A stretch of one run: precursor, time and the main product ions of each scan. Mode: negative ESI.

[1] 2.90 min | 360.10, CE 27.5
strong (>30%): 270.00 311.97
medium (5-30%): 198.06 300.07
weak (<5%): 240.09 282.10 342.18

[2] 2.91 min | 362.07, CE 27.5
strong (>30%): 271.01 272.01 314.07
medium (5-30%): 198.00 198.98 200.14 269.95 312.31 313.09
weak (<5%): 241.10 242.07 283.98 301.05 302.15 326.13 343.01 344.14

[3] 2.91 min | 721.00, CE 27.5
strong (>30%): 360.05
medium (5-30%): 269.98 312.07
weak (<5%): 240.02 282.10 294.15 300.06

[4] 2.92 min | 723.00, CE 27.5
strong (>30%): 360.10 361.07
medium (5-30%): 270.02 271.08 312.02 362.10
weak (<5%): 240.14 272.02 293.91 300.15 313.01 314.06

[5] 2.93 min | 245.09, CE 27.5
strong (>30%): 201.08

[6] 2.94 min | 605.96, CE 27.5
strong (>30%): 360.04
medium (5-30%): 197.96 270.08
weak (<5%): 282.01 312.06 574.85

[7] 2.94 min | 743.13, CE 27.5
strong (>30%): 581.04 653.02
medium (5-30%): 270.00 292.07 360.12 491.10 563.07 582.14 654.09
weak (<5%): 312.04 351.79 380.17 381.14 382.16 419.07 492.01 634.95 667.90

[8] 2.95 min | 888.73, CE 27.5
strong (>30%): 737.13 786.06 870.64
medium (5-30%): 738.05 776.82 777.67 786.91 871.51 879.41
weak (<5%): 673.09 745.95 746.66 767.98 794.98 844.23 861.52 862.77 872.57

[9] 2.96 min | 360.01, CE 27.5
strong (>30%): 269.97 312.03
medium (5-30%): 197.99 300.08 324.05 341.92
weak (<5%): 240.11 282.07

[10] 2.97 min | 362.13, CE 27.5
strong (>30%): 271.14 272.02 314.08
medium (5-30%): 198.99 200.05 270.15 302.09 313.13 326.00 343.04 344.02
weak (<5%): 198.02 242.02 284.17 301.05 312.06 318.15 325.01

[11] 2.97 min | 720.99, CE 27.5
strong (>30%): 360.02
medium (5-30%): 270.03 312.02
weak (<5%): 240.17 282.11 294.11 299.96 324.15 341.92 709.72

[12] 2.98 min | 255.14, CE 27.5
strong (>30%): 240.07
medium (5-30%): 211.36 212.09 241.04 255.14
weak (<5%): 213.15

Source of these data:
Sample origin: Rattus norvegicus
MS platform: Thermo Q Exactive Orbitrap
Study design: Study of cerebral metabolite pools in rat brain after acute cocaine injection and after withdrawal following repeated cocaine, compared with controls.
Preparation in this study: Brain hemisphere flash frozen in liquid nitrogen; reversed phase ACE Excel 2 C18-PFP column (100 x 2.1 mm, 2 um); Thermo Q Exactive Orbitrap, positive and negative modes.
Material: brain tissue
Method: negative mode, reversed phase C18-PFP
Sample: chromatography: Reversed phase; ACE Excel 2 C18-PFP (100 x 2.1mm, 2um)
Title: Cocaine administration and withdrawal
Repository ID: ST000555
